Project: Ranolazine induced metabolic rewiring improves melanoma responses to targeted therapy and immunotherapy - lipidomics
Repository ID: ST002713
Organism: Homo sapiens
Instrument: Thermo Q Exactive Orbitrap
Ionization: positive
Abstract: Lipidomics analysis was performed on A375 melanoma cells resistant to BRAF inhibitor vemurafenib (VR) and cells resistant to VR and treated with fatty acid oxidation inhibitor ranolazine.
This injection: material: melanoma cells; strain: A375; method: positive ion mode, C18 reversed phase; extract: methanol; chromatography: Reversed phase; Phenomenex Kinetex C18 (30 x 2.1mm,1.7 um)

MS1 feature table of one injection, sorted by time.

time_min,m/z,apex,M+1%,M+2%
1.65,344.2437,2.8e4,-,-
1.65,241.1802,2.7e4,-,-
1.65,323.2951,2.1e4,-,-
1.67,229.1439,1.8e5,-,-
1.67,383.3163,8.9e4,-,-
1.67,245.1389,5.3e4,-,-
1.67,139.0950,4.1e4,-,-
1.67,226.1442,2.7e4,-,-
1.67,215.1646,2.6e4,-,-
1.67,325.2740,1.8e4,-,-
1.69,336.3267,2.4e5,-,-
1.69,482.4061,1.3e5,26,-
1.69,412.3907,1.1e5,-,-
1.69,360.3631,7.6e4,-,-
1.69,308.1860,2.5e4,-,-
1.69,234.1492,2.3e4,-,-
1.69,157.1227,1.9e4,-,-
1.71,438.3798,1.3e5,-,-
1.71,506.3618,6.4e4,-,-
1.71,297.0830,4.1e4,-,-
1.71,250.0868,3.9e4,-,-
1.71,265.1804,2.6e4,-,-
1.71,243.1235,2.5e4,-,-
1.71,185.1540,2.5e4,-,-
1.71,360.2385,2.4e4,-,-
1.71,211.1443,2.4e4,-,-
1.71,229.1076,2.0e4,-,-
1.71,458.3114,1.9e4,-,-
1.73,251.0472,6.2e4,-,-
1.73,352.3215,5.8e4,-,-
1.73,410.3748,5.8e4,-,-
1.73,394.3537,5.3e4,-,-
1.73,377.3269,3.9e4,-,-
1.73,494.3614,3.1e4,-,-
1.73,307.1909,2.3e4,-,-
1.73,167.1434,2.3e4,-,-
1.73,311.2586,2.0e4,-,-
1.73,200.1286,2.0e4,-,-
1.73,321.2790,1.8e4,-,-
1.75,464.3148,1.4e5,-,-
1.75,628.5005,5.2e4,-,-
1.75,186.1129,2.7e4,-,-
1.75,307.2636,2.5e4,-,-
1.75,645.4139,2.4e4,-,-
1.75,448.2550,2.3e4,-,-
1.78,339.2514,1.4e5,-,-
1.78,299.2587,1.4e5,-,-
1.78,584.4733,6.5e4,-,-
1.78,132.1434,3.4e4,-,-
1.78,222.1493,3.0e4,-,-
1.78,149.0600,2.9e4,-,-
1.78,379.2849,2.6e4,-,-
1.78,142.1230,2.5e4,-,-
1.80,540.4474,7.5e4,-,-
1.80,161.1328,2.7e4,-,-
1.80,312.2983,2.5e4,-,-
1.80,167.1547,2.1e4,-,-
1.82,387.3113,2.4e5,-,-
1.82,436.3559,1.9e5,-,-
1.82,452.3133,4.5e4,-,-
1.84,504.3056,1.1e5,-,-
1.84,698.5209,9.0e4,-,-
1.84,496.4215,8.6e4,-,-
1.84,312.3628,7.3e4,-,-
1.84,224.1286,2.9e4,-,-
1.86,452.3953,8.5e4,-,-
1.86,139.1232,5.0e4,-,-
1.86,446.3118,3.1e4,-,-
1.88,359.2183,5.6e4,-,-
1.88,445.2914,5.3e4,-,-
1.90,256.2637,3.0e5,-,-
1.90,493.3128,1.3e5,-,-
1.90,505.3128,1.0e5,-,-
1.90,739.5474,8.9e4,-,-
1.90,354.3364,8.2e4,-,-
1.90,381.1895,7.6e4,-,-
1.90,497.4329,7.0e4,-,-
1.90,309.1309,6.5e4,-,-
1.90,573.3401,6.3e4,-,-
1.90,433.2913,6.2e4,-,-
1.90,401.2288,5.9e4,-,-
1.90,573.3754,5.3e4,-,-
1.90,561.3758,4.3e4,-,-
1.93,298.2744,3.4e5,-,-
1.93,797.4852,3.3e5,-,-
1.93,394.2227,3.2e5,-,-
1.93,125.5990,2.9e5,-,-
1.93,429.2518,2.7e5,-,-
1.93,762.5037,2.7e5,40,-
1.93,685.5779,2.5e5,-,-
1.93,413.2761,2.5e5,-,-
1.93,781.5074,2.3e5,-,-
1.93,389.3378,2.3e5,-,-
1.93,277.2849,1.7e5,-,-
1.93,430.3895,1.7e5,-,-
1.93,759.5300,1.6e5,65,-
1.93,746.5261,1.5e5,62,-
1.93,412.3904,1.5e5,-,-
1.93,719.5066,1.4e5,-,-
1.93,137.1326,1.3e5,-,-
1.93,403.1941,1.3e5,-,-
1.93,735.4851,1.3e5,-,-
1.93,413.3074,1.2e5,-,-
1.93,399.1777,1.1e5,-,-
1.93,419.2401,1.1e5,-,-
1.93,547.3239,1.0e5,-,-
1.93,376.3193,1.0e5,-,-
1.93,348.0710,1.0e5,-,-
1.93,475.2663,1.0e5,-,-
1.93,709.5399,9.9e4,-,-
1.93,706.5068,9.5e4,-,-
1.93,308.0913,9.3e4,-,-
1.93,337.2922,9.2e4,-,-
1.93,151.1483,9.1e4,-,-
1.93,467.2617,9.0e4,-,-
1.93,385.1840,8.8e4,-,-
1.93,399.1994,8.8e4,-,-
1.93,483.2723,8.2e4,-,-
1.93,463.3395,7.7e4,-,-
1.93,377.2158,7.6e4,-,-
1.93,651.5361,7.4e4,-,-
1.93,550.3874,7.4e4,-,-
1.93,355.1740,7.3e4,-,-
1.93,439.2322,7.2e4,-,-
1.93,495.3289,7.0e4,-,-
1.93,509.3444,6.9e4,-,-
1.93,443.2258,6.9e4,-,-
1.93,377.1958,6.8e4,-,-
1.93,465.3188,6.8e4,-,-
1.93,237.2215,6.3e4,-,-
1.93,439.3788,6.2e4,-,-
1.93,421.3682,5.7e4,-,-
1.93,281.1749,5.6e4,-,-
1.93,547.3583,5.2e4,-,-
1.93,407.2772,5.2e4,-,-
1.93,517.3500,5.1e4,-,-
1.93,337.2740,5.0e4,-,-
1.93,357.1521,5.0e4,-,-
1.93,457.2914,4.7e4,-,-
1.93,476.3058,4.6e4,-,-
1.93,225.1126,4.6e4,-,-
1.93,559.3602,4.6e4,-,-
1.93,401.2652,4.5e4,-,-
1.93,351.2159,4.4e4,-,-
1.93,455.3855,4.1e4,-,-
1.95,599.3699,2.8e5,-,-
1.95,311.2950,1.6e5,-,-
1.95,277.1759,1.5e5,-,-
1.95,427.3041,1.4e5,-,-
1.95,549.3390,9.9e4,-,-
1.95,449.2500,7.8e4,-,-
1.95,374.2175,7.7e4,-,-
1.95,437.3605,6.4e4,-,-
1.95,401.2156,5.6e4,-,-
1.95,397.3317,5.3e4,-,-
1.95,451.3022,5.2e4,-,-
1.95,545.3447,5.2e4,-,-
1.95,535.3595,5.2e4,-,-
1.97,371.1012,2.2e5,-,-
1.97,554.1767,1.8e5,-,-
1.97,745.6115,1.7e5,-,-
1.97,389.2285,1.2e5,-,-
1.97,323.1851,6.3e4,-,-
1.97,523.3611,5.2e4,-,-
1.97,151.0756,5.1e4,-,-
1.97,293.1749,4.9e4,-,-
1.97,511.4491,4.7e4,-,-
1.97,513.4270,4.6e4,-,-
1.97,214.1442,4.4e4,-,-
1.97,239.0892,4.3e4,-,-
1.99,455.2615,6.9e4,-,-
1.99,359.1684,5.6e4,-,-
1.99,563.3549,4.8e4,-,-
2.01,473.2260,1.4e5,-,-
2.01,375.2488,9.2e4,-,-
2.01,345.1525,5.7e4,-,-
2.01,221.1539,4.2e4,-,-
2.03,435.2703,3.5e5,-,-
2.03,265.2529,2.8e5,-,-
2.03,439.2664,1.5e5,-,-
2.03,753.6171,1.4e5,-,-
2.03,374.3269,1.3e5,-,-
2.03,213.1123,7.9e4,-,-
2.03,321.2409,6.2e4,-,-
2.03,569.4892,6.0e4,-,-
2.03,385.2214,4.7e4,-,-
2.03,335.2213,4.6e4,-,-
2.03,164.9303,4.4e4,-,-
2.05,301.1414,2.4e5,-,-
2.05,255.2321,1.1e5,-,-
2.05,408.3088,1.1e5,-,-
2.05,513.3020,7.9e4,-,-
2.05,237.1487,7.7e4,-,-
2.05,383.2052,6.7e4,-,-
2.05,345.1902,5.4e4,-,-
2.05,381.1671,5.3e4,-,-
2.05,395.2051,5.1e4,-,-
2.05,393.2235,5.0e4,-,-
2.05,595.3809,4.6e4,-,-
2.05,293.2103,4.1e4,-,-
